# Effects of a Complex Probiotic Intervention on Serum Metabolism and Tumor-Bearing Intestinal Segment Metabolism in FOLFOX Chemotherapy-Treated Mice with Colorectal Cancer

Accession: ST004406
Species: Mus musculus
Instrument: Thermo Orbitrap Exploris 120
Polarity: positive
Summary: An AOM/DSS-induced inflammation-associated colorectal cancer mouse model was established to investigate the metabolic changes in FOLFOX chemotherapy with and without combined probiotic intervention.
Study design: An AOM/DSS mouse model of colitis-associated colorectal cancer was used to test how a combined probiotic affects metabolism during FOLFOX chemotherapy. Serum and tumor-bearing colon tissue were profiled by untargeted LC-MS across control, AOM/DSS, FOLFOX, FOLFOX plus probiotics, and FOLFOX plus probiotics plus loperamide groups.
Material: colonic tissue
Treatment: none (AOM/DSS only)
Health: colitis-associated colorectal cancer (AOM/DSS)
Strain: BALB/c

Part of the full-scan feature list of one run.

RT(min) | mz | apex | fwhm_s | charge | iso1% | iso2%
4.36 | 402.021 | 1.6e5 | 7 | - | - | -
4.37 | 262.176 | 9.8e5 | 4 | - | - | -
4.37 | 329.193 | 8.4e5 | 8 | 1 | 14 | -
4.37 | 261.156 | 8.2e5 | 4 | - | - | -
4.37 | 186.016 | 1.7e5 | 6 | - | - | -
4.39 | 433.204 | 2.0e5 | 3 | - | - | -
4.40 | 690.597 | 3.1e5 | 3 | - | - | -
4.40 | 690.848 | 2.2e5 | 3 | - | - | -
4.41 | 449.077 | 2.5e5 | 7 | - | - | -
4.42 | 271.152 | 2.2e6 | 4 | 2 | 26 | -
4.42 | 427.095 | 8.0e5 | 15 | 1 | 16 | 8
4.42 | 541.298 | 3.4e5 | 4 | 1 | 28 | -
4.42 | 243.026 | 1.8e5 | 10 | - | - | -
4.43 | 368.998 | 2.0e6 | 3 | - | - | -
4.43 | 390.980 | 1.0e6 | 3 | - | - | -
4.43 | 283.019 | 8.3e5 | 6 | - | - | -
4.43 | 292.982 | 5.8e5 | 3 | - | - | -
4.43 | 305.001 | 4.4e5 | 5 | - | - | -
4.43 | 205.118 | 3.7e5 | 6 | - | - | -
4.43 | 261.037 | 3.1e5 | 6 | - | - | -
4.43 | 489.231 | 3.1e5 | 4 | 2 | 57 | -
4.43 | 320.975 | 2.8e5 | 5 | - | - | -
4.43 | 170.057 | 2.4e5 | 13 | - | - | -
4.43 | 419.225 | 2.4e5 | 4 | - | - | -
4.43 | 278.063 | 1.8e5 | 5 | - | - | -
4.45 | 399.144 | 1.1e6 | 10 | 1 | 16 | -
4.45 | 518.268 | 3.4e5 | 4 | - | - | -
4.45 | 366.982 | 2.1e5 | 4 | - | - | -
4.45 | 456.163 | 1.7e5 | 6 | - | - | -
4.45 | 198.135 | 1.6e5 | 4 | - | - | -
4.47 | 314.668 | 4.4e5 | 4 | 2 | 31 | -
4.47 | 584.133 | 2.9e5 | 3 | - | - | -
4.48 | 244.165 | 1.4e6 | 7 | 1 | 12 | -
4.48 | 315.203 | 3.3e5 | 12 | - | - | -
4.48 | 144.102 | 1.8e5 | 4 | - | - | -
4.48 | 433.215 | 1.7e5 | 4 | - | - | -
4.48 | 426.246 | 1.6e5 | 6 | - | - | -
4.49 | 517.742 | 1.5e5 | 3 | - | - | -
4.50 | 185.990 | 4.6e5 | 8 | - | - | -
4.50 | 389.132 | 2.1e5 | 8 | - | - | -
4.50 | 332.975 | 1.6e5 | 3 | - | - | -
4.52 | 164.008 | 1.4e6 | 8 | - | - | -
4.52 | 338.076 | 6.9e5 | 4 | - | - | -
4.52 | 220.003 | 3.8e5 | 8 | - | - | -
4.52 | 201.964 | 3.5e5 | 8 | - | - | -
4.52 | 327.009 | 3.3e5 | 6 | - | - | -
4.52 | 283.967 | 3.1e5 | 9 | - | - | -
4.52 | 310.993 | 2.8e5 | 3 | - | - | -
4.52 | 179.982 | 2.8e5 | 8 | - | - | -
4.52 | 400.224 | 2.5e5 | 3 | 2 | 41 | -
4.52 | 402.056 | 2.5e5 | 6 | - | - | -
4.52 | 452.012 | 2.1e5 | 3 | - | - | -
4.52 | 488.258 | 2.1e5 | 5 | - | - | -
4.52 | 424.038 | 1.8e5 | 6 | - | - | -
4.52 | 305.949 | 1.7e5 | 9 | - | - | -
4.52 | 387.089 | 1.6e5 | 11 | - | - | -
4.52 | 343.012 | 1.5e5 | 6 | - | - | -
4.52 | 187.144 | 1.5e5 | 7 | - | - | -
4.53 | 283.045 | 1.3e6 | 6 | 1 | 5 | -
4.53 | 305.027 | 8.6e5 | 6 | - | - | -
4.53 | 424.065 | 2.7e5 | 5 | - | - | -
4.53 | 446.047 | 1.9e5 | 6 | - | - | -
4.53 | 482.758 | 1.5e5 | 3 | 2 | 53 | -
4.54 | 605.310 | 5.5e5 | 5 | 2 | 64 | -
4.54 | 321.952 | 1.6e5 | 10 | - | - | -
4.55 | 350.066 | 1.3e6 | 7 | 1 | 12 | -
4.55 | 302.164 | 4.1e5 | 5 | 2 | 25 | -
4.55 | 389.104 | 2.5e5 | 11 | - | - | -
4.55 | 150.058 | 2.1e5 | 74 | - | - | -
4.56 | 464.081 | 9.2e5 | 5 | 1 | 16 | -
4.56 | 315.080 | 3.9e5 | 22 | - | - | -
4.56 | 307.083 | 2.5e5 | 3 | - | - | -
4.56 | 556.138 | 1.6e5 | 6 | - | - | -
4.57 | 635.141 | 8.8e5 | 6 | 1 | 26 | 11
4.57 | 754.179 | 2.9e5 | 5 | 1 | 30 | -
4.57 | 651.115 | 2.7e5 | 5 | - | - | -
4.57 | 763.906 | 2.6e5 | 3 | - | - | -
4.57 | 509.606 | 2.6e5 | 3 | - | - | -
4.57 | 669.079 | 2.0e5 | 7 | - | - | -
4.57 | 401.918 | 1.6e5 | 14 | - | - | -
4.57 | 601.334 | 1.6e5 | 7 | - | - | -
4.58 | 290.100 | 1.5e6 | 7 | 1 | 10 | -
4.58 | 463.588 | 4.2e5 | 2 | - | - | -
4.58 | 368.077 | 1.9e5 | 8 | - | - | -
4.58 | 415.135 | 1.5e5 | 8 | - | - | -
4.60 | 203.007 | 2.2e5 | 46 | - | - | -
4.61 | 325.092 | 3.4e5 | 7 | - | - | -
4.61 | 684.257 | 2.2e5 | 3 | - | - | -
4.61 | 338.113 | 2.1e5 | 3 | - | - | -
4.61 | 252.639 | 1.6e5 | 5 | - | - | -
4.62 | 619.005 | 9.2e5 | 2 | - | - | -
4.62 | 347.074 | 6.5e5 | 6 | - | - | -
4.62 | 1010.512 | 2.5e5 | 3 | - | - | -
4.62 | 284.032 | 2.0e5 | 6 | - | - | -
4.62 | 1045.528 | 1.7e5 | 5 | 2 | 138 | -
4.62 | 174.112 | 1.5e5 | 11 | - | - | -
4.63 | 286.087 | 1.9e6 | 7 | 1 | 10 | -
4.63 | 263.053 | 1.6e6 | 8 | 1 | 31 | -
4.63 | 264.047 | 1.2e6 | 8 | - | - | -
4.63 | 394.087 | 6.8e5 | 4 | - | - | -
4.63 | 342.016 | 6.2e5 | 7 | - | - | -
4.63 | 262.069 | 2.4e5 | 7 | - | - | -
4.63 | 334.053 | 2.4e5 | 9 | - | - | -
4.63 | 382.074 | 2.2e5 | 7 | - | - | -
4.63 | 262.032 | 2.2e5 | 8 | - | - | -
4.63 | 142.035 | 1.6e5 | 41 | - | - | -
4.64 | 304.032 | 4.9e5 | 9 | - | - | -
4.64 | 125.000 | 4.9e5 | 6 | - | - | -
4.64 | 98.985 | 2.8e5 | 6 | - | - | -
4.64 | 304.098 | 2.7e5 | 7 | - | - | -
4.64 | 366.053 | 2.4e5 | 7 | - | - | -
4.64 | 158.129 | 1.5e5 | 5 | - | - | -
4.65 | 185.071 | 1.6e6 | 7 | - | - | -
4.65 | 222.029 | 1.4e6 | 8 | 1 | 7 | 10
4.65 | 326.014 | 6.5e5 | 9 | - | - | -
4.65 | 363.999 | 4.6e5 | 9 | - | - | -
4.65 | 86.096 | 4.2e5 | 76 | - | - | -
4.65 | 352.064 | 3.8e5 | 9 | - | - | -
4.65 | 487.098 | 3.4e5 | 6 | - | - | -
4.65 | 389.121 | 3.0e5 | 5 | - | - | -
4.65 | 218.984 | 2.6e5 | 46 | - | - | -
4.65 | 560.286 | 2.1e5 | 3 | 2 | 81 | -
4.65 | 443.965 | 1.9e5 | 9 | - | - | -
4.66 | 341.988 | 3.6e5 | 8 | - | - | -
4.66 | 583.307 | 2.7e5 | 2 | - | - | -
4.66 | 275.934 | 2.0e5 | 38 | - | - | -
4.66 | 204.147 | 2.0e5 | 16 | - | - | -
4.66 | 499.973 | 1.7e5 | 7 | - | - | -
4.66 | 639.320 | 1.6e5 | 9 | - | - | -
4.67 | 340.028 | 1.9e6 | 9 | 1 | 11 | -
4.67 | 521.968 | 2.0e5 | 7 | - | - | -
4.67 | 357.934 | 1.8e5 | 19 | - | - | -
4.68 | 345.078 | 4.5e5 | 5 | - | - | -
4.68 | 305.186 | 3.3e5 | 29 | - | - | -
4.70 | 375.224 | 3.9e5 | 3 | - | - | -
4.71 | 437.261 | 6.5e5 | 3 | 2 | 51 | -
4.71 | 425.207 | 3.0e5 | 3 | - | - | -
4.72 | 323.698 | 1.1e6 | 3 | 2 | 32 | -
4.72 | 442.747 | 5.1e5 | 3 | 2 | 54 | -
4.72 | 478.769 | 4.4e5 | 5 | 2 | 61 | -
4.72 | 396.832 | 1.5e5 | 31 | - | - | -
4.74 | 484.277 | 1.4e6 | 3 | 1 | 22 | -
4.74 | 316.690 | 9.4e5 | 3 | 2 | 33 | -
4.74 | 293.098 | 6.3e5 | 20 | - | - | -
4.74 | 451.240 | 2.7e5 | 7 | 3 | 83 | -
4.74 | 259.957 | 1.8e5 | 32 | - | - | -
4.75 | 380.858 | 2.5e5 | 30 | - | - | -
4.78 | 300.683 | 2.5e5 | 3 | - | - | -
4.79 | 99.055 | 1.9e5 | 39 | - | - | -
4.79 | 282.157 | 1.8e5 | 4 | - | - | -
4.79 | 480.778 | 1.8e5 | 3 | 2 | 51 | -
4.81 | 328.695 | 1.9e6 | 3 | 2 | 33 | -
4.81 | 139.050 | 2.2e5 | 35 | - | - | -
4.81 | 346.009 | 1.6e5 | 8 | - | - | -
4.82 | 116.070 | 1.8e6 | 36 | 1 | 6 | -
4.82 | 158.092 | 1.4e6 | 14 | - | - | -
4.82 | 235.092 | 1.1e6 | 41 | - | - | -
4.82 | 176.116 | 7.8e5 | 16 | - | - | -
4.82 | 152.070 | 5.0e5 | 97 | - | - | -
4.82 | 175.128 | 4.5e5 | 16 | - | - | -
4.82 | 262.907 | 4.1e5 | 36 | - | - | -
4.82 | 278.881 | 3.7e5 | 35 | - | - | -
4.82 | 197.101 | 3.3e5 | 11 | - | - | -
4.82 | 106.086 | 3.2e5 | 41 | - | - | -
4.82 | 364.873 | 2.2e5 | 5 | 3 | 77 | -
4.82 | 175.105 | 1.6e5 | 8 | - | - | -
4.83 | 546.806 | 2.6e5 | 3 | 2 | 60 | -
4.86 | 189.134 | 9.0e5 | 21 | 1 | 8 | 14
4.86 | 561.285 | 2.1e5 | 4 | 2 | 60 | -
4.87 | 130.086 | 9.4e5 | 13 | 1 | 6 | -
4.87 | 133.097 | 7.7e5 | 20 | - | - | -
4.87 | 301.152 | 4.0e5 | 3 | - | - | -
4.87 | 115.086 | 2.2e5 | 33 | - | - | -
4.87 | 169.095 | 1.9e5 | 8 | - | - | -
4.89 | 325.160 | 2.4e5 | 8 | - | - | -
4.91 | 260.197 | 2.9e6 | 4 | 1 | 12 | -
4.91 | 122.081 | 1.2e6 | 43 | - | - | -
4.91 | 84.081 | 3.8e5 | 29 | - | - | -
4.91 | 185.115 | 2.8e5 | 9 | - | - | -
4.91 | 434.741 | 2.0e5 | 3 | 2 | 44 | -
4.91 | 131.081 | 1.7e5 | 37 | - | - | -
4.91 | 422.234 | 1.6e5 | 5 | 2 | 50 | -
4.92 | 110.071 | 3.7e5 | 31 | - | - | -
4.92 | 514.292 | 3.0e5 | 4 | 2 | 51 | -
4.92 | 222.001 | 2.1e5 | 45 | - | - | -
4.94 | 240.111 | 8.6e5 | 3 | - | - | -
4.96 | 427.733 | 1.7e5 | 4 | 2 | 46 | -
4.97 | 161.128 | 1.3e6 | 4 | 1 | 8 | -
4.97 | 144.102 | 1.6e5 | 5 | - | - | -
4.98 | 273.653 | 8.5e5 | 4 | 2 | 26 | -
4.98 | 233.642 | 2.1e5 | 6 | - | - | -
4.99 | 83.060 | 2.9e6 | 23 | - | - | -
5.03 | 149.023 | 1.9e5 | 90 | - | - | -
5.03 | 298.187 | 1.7e5 | 19 | - | - | -
5.04 | 175.143 | 1.1e6 | 8 | 1 | 9 | -
5.05 | 357.249 | 1.9e6 | 6 | 1 | 19 | -
5.05 | 74.060 | 3.9e5 | 39 | - | - | -
5.05 | 208.155 | 3.3e5 | 13 | - | - | -
5.05 | 323.205 | 2.1e5 | 4 | - | - | -
5.05 | 222.655 | 1.6e5 | 6 | - | - | -
